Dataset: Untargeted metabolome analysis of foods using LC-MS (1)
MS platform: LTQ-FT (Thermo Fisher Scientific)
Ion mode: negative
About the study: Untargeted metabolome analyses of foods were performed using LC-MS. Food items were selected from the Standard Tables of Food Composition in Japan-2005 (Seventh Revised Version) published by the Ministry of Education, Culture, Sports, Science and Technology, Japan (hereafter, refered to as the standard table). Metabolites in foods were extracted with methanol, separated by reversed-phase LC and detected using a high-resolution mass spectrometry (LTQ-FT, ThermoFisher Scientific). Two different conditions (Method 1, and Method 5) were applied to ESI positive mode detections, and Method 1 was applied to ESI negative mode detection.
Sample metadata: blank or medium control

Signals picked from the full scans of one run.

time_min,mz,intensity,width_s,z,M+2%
81.04,361.278,5.1e2,43,-,-
81.09,429.244,1.7e3,45,-,-
81.09,613.852,1.4e3,54,-,-
81.09,380.977,1.2e3,45,-,-
81.09,325.184,7.2e2,28,-,-
81.14,358.250,1.1e3,40,-,-
81.14,424.970,9.0e2,26,-,-
81.14,1381.110,7.9e2,57,-,-
81.14,394.617,7.8e2,23,-,-
81.14,527.075,6.4e2,26,-,-
81.14,1266.988,5.9e2,23,-,-
81.23,407.265,1.6e3,45,-,-
81.23,303.218,7.7e2,80,-,-
81.23,252.075,6.5e2,54,-,-
81.28,461.234,8.8e2,40,-,-
81.28,431.241,6.5e2,43,-,-
81.28,357.210,6.1e2,40,-,-
81.33,313.238,2.0e3,48,-,-
81.33,229.181,1.1e3,28,-,-
81.33,303.218,8.6e2,45,-,-
81.33,315.254,7.4e2,31,-,-
81.33,450.226,7.2e2,23,-,-
81.33,424.980,6.1e2,43,-,-
81.38,690.584,1.1e3,20,-,-
81.38,552.470,6.9e2,26,-,-
81.38,443.242,5.0e2,37,-,-
81.42,311.169,4.9e2,105,-,-
81.47,358.250,1.4e3,59,-,-
81.47,449.382,8.1e2,36,-,-
81.47,393.268,5.4e2,11,-,-
81.52,371.226,1.6e3,65,-,-
81.52,425.240,5.8e2,34,-,-
81.56,424.961,1.0e3,11,-,-
81.56,339.199,9.3e2,23,-,-
81.56,340.239,6.7e2,31,-,-
81.56,536.099,6.2e2,47,-,-
81.61,552.461,9.0e2,28,-,-
81.61,1365.976,6.7e2,31,-,-
81.66,552.450,1.2e3,20,-,-
81.66,424.971,9.6e2,22,-,-
81.66,830.417,9.5e2,56,-,-
81.66,688.949,8.9e2,31,-,-
81.66,1381.084,8.9e2,20,-,-
81.66,502.229,8.4e2,53,-,-
81.66,519.966,7.6e2,39,-,-
81.66,560.179,5.8e2,28,-,-
81.66,1166.993,5.0e2,68,-,-
81.70,1354.024,1.6e3,28,-,-
81.70,1348.942,1.6e3,25,-,-
81.70,690.557,1.6e3,33,-,-
81.70,613.830,1.6e3,31,-,-
81.70,789.206,1.1e3,28,-,-
81.70,394.607,9.4e2,70,-,-
81.70,611.609,9.4e2,198,-,-
81.70,787.447,9.3e2,25,-,-
81.70,752.567,7.0e2,14,-,-
81.75,313.238,1.1e3,19,-,-
81.75,570.198,1.1e3,67,-,-
81.75,560.169,9.7e2,28,-,-
81.75,516.729,7.8e2,217,-,-
81.75,683.710,7.3e2,22,-,-
81.75,241.181,7.1e2,115,-,-
81.80,331.249,1.3e3,84,-,-
81.80,854.488,1.0e3,56,-,-
81.80,517.595,6.4e2,51,-,-
81.84,575.143,2.0e3,14,-,-
81.84,229.181,1.4e3,39,-,-
81.89,794.477,1.7e3,25,-,-
81.89,804.505,1.7e3,14,-,-
81.89,424.959,8.5e2,14,-,-
81.89,520.970,8.4e2,104,-,-
81.89,620.181,8.3e2,84,-,-
81.89,424.947,8.0e2,22,-,-
81.89,538.096,7.7e2,64,-,-
81.93,490.130,1.4e3,45,-,-
81.93,492.127,1.2e3,33,-,-
81.93,844.458,1.2e3,25,-,-
81.93,552.433,9.5e2,22,-,-
81.93,520.090,8.8e2,104,-,-
81.93,794.442,8.4e2,25,-,-
81.93,855.488,6.3e2,28,-,-
81.98,394.599,9.9e2,25,-,-
81.98,424.952,8.5e2,31,-,-
81.98,844.095,8.4e2,147,-,-
81.98,315.254,7.3e2,39,-,-
81.98,844.394,5.1e2,22,-,-
82.03,613.810,1.4e3,33,-,-
82.07,359.262,1.3e3,28,-,-
82.07,373.241,5.0e2,59,-,-
82.12,1109.771,9.1e2,11,-,-
82.12,397.254,8.8e2,68,-,-
82.12,747.871,7.7e2,14,-,-
82.12,494.123,6.5e2,20,-,-
82.12,354.219,6.3e2,93,-,-
82.12,267.233,6.2e2,22,-,-
82.12,345.228,6.0e2,22,-,-
82.17,613.843,1.6e3,20,-,-
82.17,596.110,8.6e2,76,-,-
82.17,688.948,6.4e2,56,-,-
82.17,425.240,6.0e2,22,-,-
